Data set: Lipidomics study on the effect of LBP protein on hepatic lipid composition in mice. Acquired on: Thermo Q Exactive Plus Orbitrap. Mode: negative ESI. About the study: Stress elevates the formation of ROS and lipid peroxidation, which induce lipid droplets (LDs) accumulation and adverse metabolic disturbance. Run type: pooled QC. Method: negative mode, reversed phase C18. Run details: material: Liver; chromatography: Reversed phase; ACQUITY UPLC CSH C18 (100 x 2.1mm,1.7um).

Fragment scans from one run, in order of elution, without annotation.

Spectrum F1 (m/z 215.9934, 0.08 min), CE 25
[122.8932, 1] [125.8722, 22] [144.0083, 2] [157.8622, 29] [170.8700, 1] [215.9932, 100]

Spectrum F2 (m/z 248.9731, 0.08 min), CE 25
[112.9846, 1] [204.8964, 2] [248.9729, 100]

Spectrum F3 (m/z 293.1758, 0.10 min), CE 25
[97.0218, 9] [116.0420, 9] [146.9381, 13] [193.1593, 23] [220.1462, 22] [221.1542, 89] [236.1046, 100] [293.1776, 82]

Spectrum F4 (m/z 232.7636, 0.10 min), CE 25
[100.9246, 4] [116.9197, 5] [132.8669, 77] [134.8644, 100] [145.9234, 3] [159.0652, 9] [188.9422, 8] [232.7635, 63]

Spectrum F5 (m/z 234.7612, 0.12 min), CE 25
[131.1251, 3] [132.8670, 19] [134.8644, 100] [136.8617, 46] [190.8423, 4] [234.7609, 61]

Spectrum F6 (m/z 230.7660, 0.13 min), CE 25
[132.8669, 100] [184.9494, 8] [230.7656, 37]

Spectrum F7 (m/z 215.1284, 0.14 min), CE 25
[125.8720, 100] [157.8623, 72] [215.1275, 93]

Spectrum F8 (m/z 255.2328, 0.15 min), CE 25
[228.0802, 6] [255.2325, 100]

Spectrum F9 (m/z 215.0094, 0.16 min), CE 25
[214.9599, 1] [215.0093, 100] [215.1274, 1]

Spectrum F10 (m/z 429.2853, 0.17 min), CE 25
[99.0075, 79] [230.9127, 72] [249.1558, 76] [301.2227, 100] [355.9623, 54] [386.8682, 70]

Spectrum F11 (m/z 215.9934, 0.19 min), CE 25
[122.8940, 1] [125.8723, 10] [126.8806, 1] [144.0078, 2] [157.8622, 16] [170.8696, 1] [215.9929, 100]

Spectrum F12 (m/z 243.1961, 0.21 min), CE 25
[146.9601, 18] [174.9554, 93] [225.1492, 25] [229.9073, 15] [243.1964, 100]

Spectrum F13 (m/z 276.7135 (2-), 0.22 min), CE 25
[82.7840, 23] [106.0684, 24] [132.8669, 42] [133.6266, 28] [134.8643, 31] [174.9548, 56] [176.8171, 31] [178.8143, 33] [234.3522, 27] [276.7140, 100] [301.2292, 30] [337.8133, 28] [394.1824, 29]

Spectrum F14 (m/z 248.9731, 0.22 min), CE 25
[112.9846, 2] [204.8969, 2] [248.9729, 100]

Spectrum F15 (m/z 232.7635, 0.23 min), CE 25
[132.8669, 73] [134.8644, 100] [159.0650, 5] [188.9420, 7] [232.7636, 60]

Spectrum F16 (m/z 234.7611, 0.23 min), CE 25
[132.8670, 19] [134.8645, 100] [136.8620, 49] [234.7612, 58]

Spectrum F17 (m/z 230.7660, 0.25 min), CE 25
[132.8669, 100] [184.9498, 6] [230.7658, 36]

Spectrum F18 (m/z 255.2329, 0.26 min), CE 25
[219.8457, 5] [255.2327, 100]

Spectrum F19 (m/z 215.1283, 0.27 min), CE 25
[125.8726, 61] [157.8617, 65] [215.1277, 100]

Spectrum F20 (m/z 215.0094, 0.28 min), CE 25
[214.9609, 1] [214.9702, 1] [215.0092, 100] [215.0481, 1] [215.0588, 1] [215.1273, 1]

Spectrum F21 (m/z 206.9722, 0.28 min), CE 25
[118.9920, 14] [162.9820, 100] [206.9723, 54]

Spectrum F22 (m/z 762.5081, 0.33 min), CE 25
[255.2323, 51] [291.7811, 26] [301.2134, 86] [327.2320, 100] [427.4744, 29] [762.5089, 48]

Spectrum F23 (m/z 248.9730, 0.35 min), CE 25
[112.9847, 1] [248.9729, 100]

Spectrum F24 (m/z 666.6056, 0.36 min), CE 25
[82.5195, 74] [101.2722, 93] [110.1810, 88] [119.7550, 90] [142.6823, 92] [168.3434, 85] [204.0660, 100] [251.6892, 96]

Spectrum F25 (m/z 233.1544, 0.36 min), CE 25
[97.0644, 3] [100.9245, 6] [115.9195, 4] [116.9198, 7] [117.9275, 3] [128.8696, 2] [144.8816, 3] [144.9521, 4] [159.0655, 11] [161.8555, 3] [176.9424, 4] [188.9419, 10] [197.1982, 3] [227.7747, 2] [233.1543, 100]

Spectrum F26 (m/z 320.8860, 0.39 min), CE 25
[146.9605, 17] [174.9554, 100] [175.3315, 7] [202.2398, 7] [231.3505, 10]

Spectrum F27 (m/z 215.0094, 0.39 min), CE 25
[214.9605, 1] [215.0091, 100] [215.0479, 1] [215.0580, 1] [215.1272, 1]

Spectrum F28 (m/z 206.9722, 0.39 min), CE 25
[118.9920, 14] [162.9819, 100] [206.9720, 46]

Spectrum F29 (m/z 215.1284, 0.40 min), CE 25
[125.8721, 100] [157.8620, 90] [215.1277, 75]

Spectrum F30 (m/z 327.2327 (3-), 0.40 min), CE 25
[89.2679, 18] [98.2742, 22] [102.2602, 20] [141.3540, 23] [146.9374, 69] [159.4301, 19] [179.2040, 19] [190.9281, 54] [197.2268, 25] [229.2508, 32] [240.3170, 21] [283.2424, 48] [301.2090, 26] [327.2299, 100] [355.6953, 18] [874.7203, 22] [962.3730, 24]
